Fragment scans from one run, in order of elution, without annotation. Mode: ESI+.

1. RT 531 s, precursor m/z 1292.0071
406.412 (202)
597.176 (314)
610.419 (303)
635.517 (202)
655.476 (458)
656.500 (229)
657.234 (277)
657.491 (10000)
658.494 (5396)
659.491 (1150)
662.445 (240)
1292.008 (421)

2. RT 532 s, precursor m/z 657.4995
315.719 (83)
320.230 (93)
337.231 (311)
337.736 (112)
338.226 (93)
388.245 (98)
465.362 (128)
481.424 (536)
482.422 (140)
483.428 (86)
624.508 (92)
636.476 (95)
654.481 (156)
654.973 (127)
655.415 (108)
655.475 (182)
655.989 (127)
657.492 (10000)

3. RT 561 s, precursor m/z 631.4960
96.045 (2451)
98.058 (1294)
99.043 (1168)
126.054 (3311)
144.065 (10000)
191.183 (1272)
226.214 (2142)
227.216 (1764)
292.228 (3953)
304.230 (1775)
310.237 (2177)
322.236 (4285)
352.246 (1466)
370.256 (2211)
613.477 (8809)
614.483 (2659)
629.432 (3860)
631.489 (5508)

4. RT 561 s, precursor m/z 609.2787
476.218 (3265)
477.232 (5102)
487.211 (3945)
500.213 (3571)
503.240 (6327)
515.238 (4117)
517.221 (3367)
531.237 (5918)
532.239 (6429)
535.232 (3300)
549.258 (3811)
550.258 (10000)
551.259 (3842)
559.236 (6562)
560.235 (4694)
563.272 (3130)
591.258 (7277)
592.260 (3332)

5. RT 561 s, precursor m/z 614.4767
128.076 (3647)
252.134 (3583)
334.220 (2829)
435.253 (3019)
437.391 (4651)
479.234 (3899)
494.372 (3709)
533.246 (3270)
593.454 (2577)
594.282 (2390)
595.462 (3270)
611.277 (10000)
611.367 (3206)
611.437 (4212)
612.279 (3458)
612.417 (5216)
612.916 (3522)

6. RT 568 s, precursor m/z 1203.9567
379.394 (282)
488.304 (289)
591.268 (317)
591.475 (458)
592.263 (289)
609.271 (4563)
610.276 (2274)
610.451 (289)
611.281 (1331)
612.266 (570)
613.382 (444)
613.465 (10000)
614.468 (3647)
614.545 (472)
615.471 (1536)
616.406 (549)
619.361 (275)
1201.819 (472)

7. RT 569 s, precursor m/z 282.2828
97.064 (657)
111.117 (462)
135.118 (364)
142.122 (384)
149.131 (1054)
156.143 (403)
163.146 (644)
167.145 (488)
177.162 (429)
181.085 (371)
192.180 (514)
223.216 (410)
224.232 (527)
226.216 (553)
247.242 (1757)
252.112 (384)
265.251 (2231)
282.280 (10000)

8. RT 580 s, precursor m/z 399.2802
125.056 (955)
153.055 (10000)
154.062 (1702)
171.065 (1729)
171.139 (540)
202.104 (789)
227.130 (1521)
228.131 (540)
243.216 (899)
283.190 (1355)
284.197 (595)
299.174 (802)
339.242 (789)
367.335 (1148)
385.346 (1660)

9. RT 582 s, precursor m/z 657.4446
107.047 (1311)
149.059 (2079)
163.113 (2111)
219.171 (1823)
267.123 (10000)
268.126 (1514)
323.184 (8838)
324.185 (2410)
415.178 (2612)
433.183 (4009)
434.187 (1172)
471.235 (1855)
489.245 (5415)
490.255 (1887)
527.301 (3645)
545.311 (9072)
546.316 (1642)
654.442 (1993)

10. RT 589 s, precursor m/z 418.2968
125.061 (2815)
153.055 (10000)
162.009 (2166)
171.064 (1660)
227.130 (7617)
257.140 (2058)
373.344 (2239)
377.664 (2346)
403.394 (1733)
415.405 (2166)
416.398 (3645)

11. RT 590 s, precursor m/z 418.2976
105.067 (3615)
153.056 (5693)
155.041 (5000)
169.078 (3152)
227.128 (10000)
231.039 (4383)
237.011 (4383)
415.408 (6077)
416.276 (3306)
416.429 (5768)

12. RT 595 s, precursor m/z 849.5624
121.106 (663)
185.153 (559)
187.157 (920)
240.237 (687)
241.147 (443)
286.273 (512)
309.285 (663)
315.270 (734)
455.300 (512)
458.275 (687)
497.249 (547)
505.740 (698)
537.395 (1187)
691.395 (675)
691.533 (443)
845.606 (873)
847.555 (594)
849.552 (10000)

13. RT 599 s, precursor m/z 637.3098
393.087 (714)
477.266 (556)
479.243 (737)
493.257 (1123)
523.233 (699)
531.243 (764)
532.245 (733)
533.255 (567)
534.255 (544)
537.250 (687)
538.252 (726)
551.265 (10000)
552.268 (6436)
553.271 (2162)
554.276 (591)
579.259 (784)
580.264 (540)
637.301 (6113)

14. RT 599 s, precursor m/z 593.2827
262.145 (305)
392.293 (359)
448.213 (324)
503.237 (344)
505.222 (560)
515.460 (363)
531.242 (595)
532.241 (355)
533.253 (1746)
534.257 (595)
572.445 (320)
574.472 (510)
590.364 (977)
591.130 (363)
591.257 (2639)
591.367 (572)
591.459 (406)
593.275 (10000)

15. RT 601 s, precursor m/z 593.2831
131.089 (341)
447.213 (406)
460.225 (406)
461.232 (663)
493.265 (326)
505.225 (670)
506.266 (318)
532.250 (371)
533.258 (2715)
534.259 (1019)
564.234 (984)
567.284 (310)
576.513 (303)
590.367 (1130)
590.465 (349)
591.258 (1505)
591.373 (770)
593.277 (10000)

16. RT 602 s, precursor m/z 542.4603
105.073 (1586)
121.066 (5112)
144.080 (1250)
187.074 (952)
225.078 (821)
398.380 (914)
424.396 (1716)
425.402 (1119)
426.410 (10000)
427.418 (877)
475.307 (728)
504.373 (1213)
538.635 (1100)
539.487 (746)
540.353 (1530)
540.428 (1288)
540.490 (933)
540.859 (821)

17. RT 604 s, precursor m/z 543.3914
105.071 (1843)
120.049 (1301)
137.127 (1323)
144.078 (1019)
225.072 (1497)
336.277 (1801)
384.353 (976)
398.383 (1649)
424.396 (3818)
426.412 (10000)
427.411 (2539)
438.380 (1757)
523.268 (1171)
526.452 (1128)
540.855 (1085)
541.454 (9087)
541.524 (1627)
543.385 (7266)

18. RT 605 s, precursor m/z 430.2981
91.055 (746)
95.087 (697)
105.068 (795)
135.116 (746)
142.075 (623)
185.135 (782)
284.262 (673)
306.275 (929)
309.226 (721)
318.210 (746)
323.116 (721)
327.173 (648)
351.113 (697)
358.354 (697)
384.209 (782)
427.339 (1125)
428.423 (1052)
430.293 (10000)

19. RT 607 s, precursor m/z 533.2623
277.110 (841)
301.215 (955)
412.402 (1096)
414.411 (955)
472.245 (892)
486.201 (1261)
487.234 (879)
500.225 (1121)
501.223 (981)
505.252 (1312)
515.245 (3796)
516.249 (3555)
530.362 (981)
530.433 (1975)
531.370 (1070)
531.426 (1796)
531.481 (1185)
533.255 (10000)

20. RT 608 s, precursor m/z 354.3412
93.074 (484)
95.084 (755)
109.101 (465)
113.079 (620)
121.106 (900)
135.113 (465)
139.112 (881)
207.076 (474)
279.306 (523)
321.315 (891)
328.997 (562)
331.302 (1210)
336.334 (745)
337.312 (1471)
338.320 (552)
352.253 (803)
352.289 (775)
354.336 (10000)

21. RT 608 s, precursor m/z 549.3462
121.064 (1146)
153.128 (481)
213.228 (481)
225.076 (1066)
295.190 (505)
426.411 (3381)
427.414 (1747)
428.408 (585)
464.229 (505)
486.221 (529)
489.311 (569)
531.464 (553)
546.379 (1226)
546.468 (6475)
547.257 (713)
547.372 (817)
547.467 (2629)
549.339 (10000)

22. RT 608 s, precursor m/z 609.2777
333.231 (1012)
344.282 (641)
380.332 (621)
450.240 (1132)
463.212 (1483)
477.231 (1102)
478.230 (1092)
478.268 (972)
534.253 (662)
536.238 (771)
550.257 (5332)
551.262 (3115)
552.263 (962)
553.271 (812)
606.390 (631)
607.410 (902)
607.458 (882)
609.270 (10000)

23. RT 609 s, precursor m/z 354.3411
82.887 (2710)
95.083 (2943)
105.071 (2197)
132.088 (3224)
135.118 (3598)
139.076 (2803)
149.130 (2242)
168.000 (2710)
175.991 (5141)
247.244 (4064)
294.134 (2663)
313.204 (3084)
321.315 (10000)
331.305 (7706)
334.710 (2757)
336.325 (5231)
337.316 (4624)
338.318 (3739)

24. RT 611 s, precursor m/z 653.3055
185.157 (898)
451.210 (1752)
465.228 (1019)
466.235 (1770)
477.269 (815)
493.256 (1272)
494.265 (1189)
503.247 (1368)
521.254 (1936)
537.250 (972)
538.256 (2944)
539.264 (2922)
540.267 (1092)
549.246 (2207)
565.243 (2976)
566.249 (1368)
611.250 (1060)
653.297 (10000)

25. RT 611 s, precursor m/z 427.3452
133.086 (1550)
138.872 (1316)
143.998 (1422)
145.054 (1274)
145.105 (2186)
148.112 (2378)
152.887 (1316)
167.106 (1763)
222.112 (5244)
240.121 (1338)
278.171 (1614)
296.186 (1528)
303.756 (1486)
313.201 (1763)
331.218 (1550)
366.185 (1804)
425.213 (3037)
427.341 (10000)

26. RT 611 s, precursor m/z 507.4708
151.097 (714)
155.086 (764)
202.118 (814)
221.121 (588)
248.132 (864)
280.167 (714)
304.192 (1127)
322.200 (2303)
411.362 (2002)
437.390 (1315)
438.376 (563)
444.236 (739)
461.304 (538)
490.453 (551)
504.459 (551)
505.315 (1501)
505.436 (826)
507.467 (10000)

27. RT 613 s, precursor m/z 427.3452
121.102 (2549)
134.098 (4224)
137.134 (2390)
148.110 (2710)
175.051 (2430)
176.105 (3625)
179.185 (2430)
194.120 (3108)
222.113 (10000)
223.111 (2788)
245.225 (2869)
278.180 (6138)
294.225 (3027)
296.189 (2710)
317.201 (2471)
329.803 (2830)
355.206 (2510)
425.214 (6333)

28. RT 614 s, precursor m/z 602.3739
105.067 (1119)
218.163 (916)
228.138 (1998)
246.150 (4033)
247.140 (1499)
274.143 (1962)
292.154 (3691)
293.156 (1064)
366.226 (916)
370.197 (1740)
430.221 (1869)
482.331 (2156)
490.241 (1036)
542.344 (1600)
543.350 (1786)
544.354 (888)
599.442 (897)
602.370 (10000)

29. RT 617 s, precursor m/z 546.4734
105.070 (1593)
121.065 (3696)
424.392 (2398)
426.409 (6962)
427.410 (5238)
428.425 (10000)
429.425 (2627)
461.202 (1625)
462.199 (1724)
476.220 (5697)
477.269 (2168)
478.267 (2036)
503.243 (3942)
505.252 (1659)
521.255 (1954)
522.259 (1741)
543.461 (2348)
544.455 (3795)

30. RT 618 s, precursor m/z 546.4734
105.069 (1575)
121.064 (6533)
424.394 (2034)
426.408 (9307)
427.413 (2126)
428.424 (6987)
429.430 (2198)
476.223 (2421)
477.262 (2053)
489.229 (991)
503.244 (2191)
504.249 (1287)
505.261 (1528)
521.258 (1444)
522.262 (971)
543.472 (873)
544.449 (2329)
546.466 (10000)

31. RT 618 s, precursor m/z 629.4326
160.073 (5672)
164.110 (8032)
165.055 (5515)
198.979 (4647)
200.970 (5750)
255.200 (4647)
350.156 (4804)
384.316 (6618)
416.279 (5122)
417.115 (4647)
511.350 (5436)
572.405 (6064)
614.530 (5829)
626.375 (10000)
626.506 (4725)
627.390 (8586)
627.441 (7797)
627.487 (6618)

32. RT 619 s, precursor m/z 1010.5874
535.270 (10000)
536.273 (4124)
537.276 (1271)

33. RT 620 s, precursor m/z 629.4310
147.092 (1172)
148.100 (577)
165.057 (446)
185.146 (446)
200.973 (493)
210.112 (521)
380.313 (558)
471.724 (605)
592.442 (660)
613.538 (688)
626.283 (456)
626.382 (1349)
626.441 (670)
626.488 (772)
627.378 (1534)
627.452 (800)
627.471 (930)
629.423 (10000)

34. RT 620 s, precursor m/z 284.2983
111.088 (574)
125.096 (505)
139.113 (544)
149.128 (426)
157.127 (406)
160.119 (624)
167.142 (1020)
178.165 (465)
213.194 (564)
247.235 (1575)
248.240 (495)
265.251 (1218)
266.264 (455)
284.296 (10000)

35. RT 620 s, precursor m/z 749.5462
133.103 (823)
180.091 (1068)
253.201 (635)
309.209 (895)
524.425 (577)
533.400 (837)
551.432 (721)
570.489 (548)
729.566 (592)
745.586 (1140)
745.966 (1125)
746.427 (1140)
747.353 (1111)
747.496 (736)
749.540 (10000)

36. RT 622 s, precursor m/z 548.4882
105.069 (3096)
121.065 (10000)
122.068 (919)
279.225 (510)
424.390 (733)
425.398 (786)
426.409 (4368)
427.412 (2556)
428.424 (8931)
429.426 (2047)
430.431 (619)
434.244 (433)
448.219 (467)
477.228 (481)
545.454 (634)
546.379 (457)
546.466 (8760)
548.480 (8379)

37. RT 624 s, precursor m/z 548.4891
105.070 (1703)
121.064 (8325)
121.107 (402)
122.069 (765)
188.105 (355)
216.171 (398)
263.148 (342)
378.223 (415)
424.393 (877)
425.394 (714)
426.409 (5776)
427.412 (2036)
428.426 (10000)
429.427 (3333)
534.506 (389)
545.457 (637)
546.378 (620)
546.465 (7622)

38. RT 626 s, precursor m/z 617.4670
105.072 (356)
197.138 (362)
199.106 (349)
221.132 (349)
271.212 (362)
354.289 (331)
417.684 (356)
460.696 (404)
500.441 (306)
533.253 (2255)
534.261 (649)
573.463 (349)
598.436 (306)
602.518 (435)
613.485 (410)
614.467 (319)
615.486 (913)
617.459 (10000)

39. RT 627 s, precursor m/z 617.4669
145.101 (196)
250.251 (179)
358.263 (163)
424.387 (131)
425.422 (140)
465.232 (164)
486.331 (123)
504.211 (138)
531.236 (153)
533.251 (1037)
534.254 (351)
535.272 (127)
538.489 (127)
598.474 (138)
600.468 (148)
614.513 (293)
615.486 (161)
617.459 (10000)

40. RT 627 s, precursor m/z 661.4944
136.065 (315)
144.084 (468)
145.985 (286)
171.134 (295)
313.123 (335)
427.356 (286)
501.941 (453)
560.477 (241)
628.519 (276)
631.460 (286)
641.511 (847)
642.482 (345)
642.516 (418)
658.507 (591)
659.273 (295)
659.408 (226)
659.495 (414)
661.485 (10000)

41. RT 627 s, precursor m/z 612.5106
145.100 (3413)
175.092 (3708)
177.106 (5180)
251.090 (3354)
297.169 (3708)
323.224 (2707)
336.177 (3294)
411.331 (3472)
507.404 (2824)
574.482 (2942)
592.591 (3765)
595.476 (10000)
596.478 (3118)
597.451 (4414)
609.282 (3413)
609.444 (2883)
609.478 (3649)
610.496 (4062)

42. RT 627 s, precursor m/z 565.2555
133.107 (4211)
144.081 (10000)
420.233 (6944)
424.387 (7220)
425.393 (8933)
426.410 (8844)
477.265 (3657)
503.243 (8470)
504.250 (5972)
505.250 (3705)
521.253 (4351)
533.247 (4307)
537.242 (7131)
548.447 (3797)
562.405 (4028)
562.465 (6666)
563.428 (7084)
563.484 (8239)

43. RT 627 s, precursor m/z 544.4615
105.070 (5679)
121.065 (10000)
149.133 (2319)
151.151 (1908)
163.151 (2610)
224.142 (2125)
400.393 (2150)
424.393 (4661)
426.410 (5894)
427.410 (2561)
428.426 (9180)
528.451 (2440)
541.353 (1860)
541.411 (2271)
541.516 (1836)
542.466 (3455)
542.496 (4106)
544.457 (8164)

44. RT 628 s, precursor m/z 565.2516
105.069 (889)
144.081 (1935)
420.229 (2000)
421.234 (802)
424.397 (1909)
426.410 (1676)
460.230 (731)
477.257 (685)
492.213 (922)
493.253 (1017)
503.242 (3499)
504.246 (1622)
521.253 (2142)
522.252 (866)
537.247 (1570)
538.251 (625)
563.469 (625)
565.243 (10000)

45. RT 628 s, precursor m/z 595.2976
165.133 (1240)
221.139 (953)
273.091 (862)
313.313 (1449)
371.233 (1162)
449.232 (1254)
476.161 (823)
476.217 (2206)
478.261 (901)
549.249 (2363)
550.249 (2976)
560.503 (927)
578.508 (1240)
592.432 (1396)
592.502 (1058)
593.433 (1371)
593.473 (1685)
595.292 (10000)

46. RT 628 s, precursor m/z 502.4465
105.070 (10000)
208.035 (2347)
225.149 (2387)
229.087 (3088)
251.109 (2347)
313.274 (4242)
400.393 (2387)
420.386 (2306)
430.325 (2552)
434.380 (3047)
445.408 (2141)
466.424 (2758)
484.373 (3540)
484.429 (2595)
485.439 (2058)
499.365 (2182)
500.359 (2758)
500.430 (8232)

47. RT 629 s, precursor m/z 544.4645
105.070 (2524)
106.072 (1453)
121.065 (5908)
122.068 (1357)
144.081 (2869)
192.185 (1262)
400.398 (1664)
401.405 (1472)
412.316 (1377)
424.398 (2352)
426.406 (10000)
427.411 (1510)
428.425 (7397)
541.375 (1874)
541.460 (2620)
542.376 (1453)
542.464 (2561)
544.457 (5620)

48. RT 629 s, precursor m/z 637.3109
476.216 (273)
477.230 (359)
477.264 (529)
515.246 (327)
522.227 (485)
523.227 (277)
531.238 (945)
532.243 (464)
533.254 (498)
534.258 (300)
549.248 (261)
550.256 (380)
551.266 (10000)
552.268 (4387)
553.270 (955)
559.234 (599)
619.288 (267)
637.302 (7583)

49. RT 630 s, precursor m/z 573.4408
105.068 (399)
121.065 (434)
144.079 (431)
145.085 (269)
145.109 (176)
426.401 (275)
427.411 (439)
428.415 (234)
450.394 (202)
452.424 (521)
453.431 (289)
454.438 (989)
455.440 (477)
570.402 (194)
570.482 (1044)
571.399 (240)
571.490 (434)
573.435 (10000)

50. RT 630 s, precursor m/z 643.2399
160.079 (4313)
519.193 (4655)
521.179 (4505)
552.268 (3320)
553.272 (5115)
554.273 (5953)
555.175 (3397)
565.197 (3664)
584.229 (3894)
593.198 (5876)
611.206 (5265)
625.222 (4044)
626.235 (3702)
639.306 (6183)
640.314 (8814)
640.520 (4121)
641.320 (8207)
641.493 (10000)

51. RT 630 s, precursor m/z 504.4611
105.070 (2807)
227.130 (629)
272.229 (807)
362.282 (694)
376.302 (742)
380.299 (1097)
434.383 (1387)
437.382 (1097)
458.476 (758)
483.330 (678)
501.310 (1387)
501.391 (1242)
502.348 (661)
502.440 (10000)

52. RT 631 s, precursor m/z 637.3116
477.228 (460)
477.261 (439)
478.238 (335)
485.232 (245)
515.245 (403)
522.225 (588)
531.238 (1206)
532.241 (531)
533.255 (609)
534.257 (213)
550.255 (451)
551.267 (10000)
552.269 (4336)
553.271 (801)
559.234 (589)
560.238 (226)
619.291 (272)
637.304 (7290)

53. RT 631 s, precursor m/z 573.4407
103.056 (148)
121.062 (213)
143.072 (169)
144.080 (141)
145.081 (200)
426.411 (302)
427.413 (247)
452.424 (245)
453.425 (178)
454.437 (609)
455.442 (287)
456.441 (143)
474.496 (131)
556.468 (131)
569.484 (146)
570.484 (424)
571.484 (268)
573.434 (10000)

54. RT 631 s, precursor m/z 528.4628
103.054 (1305)
105.069 (10000)
106.073 (1179)
144.080 (589)
187.132 (828)
278.186 (870)
424.396 (2175)
425.399 (758)
475.456 (786)
484.507 (659)
491.480 (631)
499.551 (898)
509.431 (926)
512.263 (912)
525.431 (1571)
526.442 (2077)
526.496 (1094)
526.803 (758)

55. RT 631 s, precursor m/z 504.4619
50.970 (398)
103.055 (608)
105.070 (1655)
109.027 (426)
147.098 (398)
380.288 (1047)
400.385 (635)
432.373 (405)
432.482 (412)
435.368 (363)
459.284 (447)
461.386 (475)
486.274 (440)
501.385 (482)
502.358 (377)
502.441 (4407)
502.498 (670)
504.455 (10000)

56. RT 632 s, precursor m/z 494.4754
189.167 (884)
203.165 (930)
249.112 (1411)
350.264 (915)
410.369 (589)
421.368 (1070)
422.372 (1721)
423.377 (589)
424.392 (4248)
428.340 (605)
445.449 (667)
449.310 (790)
475.307 (605)
491.362 (713)
491.436 (635)
492.367 (651)
492.456 (3721)
494.471 (10000)

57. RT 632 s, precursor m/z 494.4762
105.074 (953)
107.088 (734)
120.097 (786)
189.165 (876)
312.733 (748)
390.316 (567)
414.946 (773)
421.357 (670)
422.370 (503)
424.393 (5283)
425.395 (1276)
475.442 (928)
491.448 (721)
492.461 (5181)
494.472 (10000)

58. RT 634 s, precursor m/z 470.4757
249.238 (656)
259.220 (656)
356.319 (495)
398.379 (1450)
399.379 (690)
400.392 (2118)
401.392 (460)
402.396 (460)
403.397 (437)
413.375 (932)
415.379 (863)
466.087 (748)
467.396 (564)
468.298 (909)
468.455 (6260)
470.472 (10000)

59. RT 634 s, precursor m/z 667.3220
147.089 (3740)
189.103 (3247)
238.152 (3083)
280.217 (2394)
480.250 (2394)
492.240 (2263)
493.274 (3181)
537.266 (2001)
538.249 (2001)
551.273 (4820)
552.272 (10000)
553.272 (4722)
581.276 (1901)
663.526 (2394)
664.492 (3313)
664.537 (4788)
665.414 (2263)
665.475 (3083)

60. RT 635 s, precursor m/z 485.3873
166.144 (289)
179.146 (214)
274.105 (284)
411.376 (294)
413.399 (364)
415.422 (229)
416.174 (339)
427.408 (204)
451.451 (399)
452.455 (199)
482.271 (239)
482.472 (1869)
483.375 (209)
483.474 (2028)
485.382 (10000)

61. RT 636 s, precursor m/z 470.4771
135.116 (529)
164.148 (529)
342.315 (845)
397.434 (864)
398.380 (2070)
398.432 (418)
399.381 (1467)
400.393 (2275)
401.396 (938)
403.401 (409)
451.416 (409)
454.423 (381)
467.446 (761)
468.238 (390)
468.390 (418)
468.457 (5522)
470.471 (10000)

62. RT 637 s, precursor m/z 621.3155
198.971 (264)
250.251 (327)
264.269 (304)
447.217 (296)
489.267 (436)
490.267 (262)
506.228 (632)
507.271 (328)
508.275 (249)
517.261 (310)
518.254 (246)
533.258 (495)
535.271 (10000)
536.274 (3704)
537.277 (925)
604.601 (524)
605.604 (376)
621.308 (6484)

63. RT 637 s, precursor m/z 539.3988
105.069 (574)
128.105 (345)
205.137 (285)
213.074 (372)
251.115 (308)
294.132 (335)
337.205 (285)
400.388 (377)
408.272 (368)
450.408 (354)
471.400 (473)
492.224 (391)
536.485 (455)
537.245 (1002)
537.342 (1521)
537.392 (2081)
537.488 (441)
539.393 (10000)

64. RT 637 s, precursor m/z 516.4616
105.070 (2109)
133.105 (881)
143.017 (1113)
213.073 (1359)
250.165 (1488)
301.220 (4812)
330.179 (867)
425.407 (1214)
426.443 (1257)
447.374 (1199)
448.388 (1127)
483.371 (1011)
513.426 (1113)
513.488 (1965)
514.379 (1329)
514.449 (3657)
514.495 (3455)
516.457 (10000)

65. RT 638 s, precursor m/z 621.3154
489.264 (321)
506.231 (443)
507.276 (208)
517.260 (365)
533.255 (205)
535.273 (10000)
536.275 (3633)
537.277 (648)
621.309 (6050)

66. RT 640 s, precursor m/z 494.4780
147.105 (199)
172.111 (345)
230.190 (253)
284.235 (236)
286.257 (289)
314.287 (306)
324.264 (336)
354.306 (246)
355.310 (253)
422.377 (262)
424.396 (3547)
425.399 (904)
426.409 (2130)
427.413 (934)
428.410 (249)
443.424 (262)
492.454 (1013)
494.473 (10000)

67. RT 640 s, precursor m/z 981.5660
146.127 (1010)
314.272 (767)
385.365 (525)
395.154 (821)
462.347 (687)
517.260 (525)
537.399 (525)
539.383 (687)
573.975 (834)
622.321 (552)
637.468 (579)
643.301 (861)
679.328 (1130)
680.314 (538)
703.802 (767)
705.348 (552)
979.679 (700)
981.553 (10000)

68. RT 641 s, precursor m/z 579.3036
445.204 (818)
449.233 (1011)
450.230 (613)
460.222 (882)
461.234 (619)
477.229 (660)
521.219 (561)
522.263 (590)
533.252 (3113)
533.328 (584)
534.255 (1694)
535.267 (578)
550.263 (584)
551.261 (836)
560.460 (771)
576.512 (742)
577.497 (718)
579.296 (10000)

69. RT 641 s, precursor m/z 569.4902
105.069 (889)
144.082 (4385)
145.084 (828)
177.159 (616)
414.414 (576)
424.395 (2070)
426.406 (7261)
427.411 (3101)
428.420 (677)
443.398 (848)
451.260 (606)
452.425 (1302)
454.440 (707)
566.500 (778)
567.298 (939)
567.384 (657)
567.466 (1859)
569.483 (10000)

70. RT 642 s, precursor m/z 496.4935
107.073 (125)
146.098 (147)
188.149 (107)
272.237 (160)
284.239 (148)
286.254 (110)
298.253 (109)
354.273 (121)
370.351 (143)
424.394 (1564)
425.396 (712)
426.409 (2769)
427.411 (767)
428.409 (190)
493.452 (154)
493.960 (117)
494.472 (5127)
496.487 (10000)

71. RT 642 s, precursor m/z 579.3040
265.131 (690)
447.221 (1166)
449.230 (1229)
450.244 (753)
460.226 (1023)
461.235 (1316)
462.225 (936)
477.224 (706)
522.253 (769)
533.253 (3958)
534.260 (1356)
535.261 (1102)
576.388 (856)
576.476 (1467)
577.370 (952)
577.429 (1086)
577.500 (944)
579.297 (10000)

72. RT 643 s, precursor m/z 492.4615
105.070 (1165)
109.064 (633)
124.116 (633)
133.086 (599)
172.111 (755)
284.238 (844)
326.287 (1088)
368.327 (766)
420.358 (644)
422.367 (844)
423.372 (777)
424.394 (10000)
425.398 (4407)
426.407 (4861)
428.162 (655)
489.322 (1243)
490.441 (2463)
492.455 (4607)

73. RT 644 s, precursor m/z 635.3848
107.087 (964)
124.048 (1035)
205.083 (5093)
251.089 (2482)
252.096 (1631)
297.185 (1107)
325.163 (1220)
463.235 (1050)
522.546 (1007)
552.435 (979)
599.445 (1050)
618.611 (1191)
632.483 (1234)
632.525 (2837)
633.468 (1092)
633.519 (1958)
633.571 (1035)
635.378 (10000)

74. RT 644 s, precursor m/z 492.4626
105.068 (966)
138.131 (627)
154.124 (627)
225.125 (627)
269.169 (648)
298.257 (687)
326.281 (618)
368.316 (856)
369.305 (687)
369.343 (717)
402.278 (1026)
422.377 (648)
424.394 (10000)
425.396 (3875)
426.409 (9819)
490.316 (956)
490.439 (847)
492.457 (4861)

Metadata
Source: Cyanobacteria
Acquired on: maXis
Preparation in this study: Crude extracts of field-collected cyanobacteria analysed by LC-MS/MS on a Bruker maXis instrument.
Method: maXis LC-MS/MS
Material: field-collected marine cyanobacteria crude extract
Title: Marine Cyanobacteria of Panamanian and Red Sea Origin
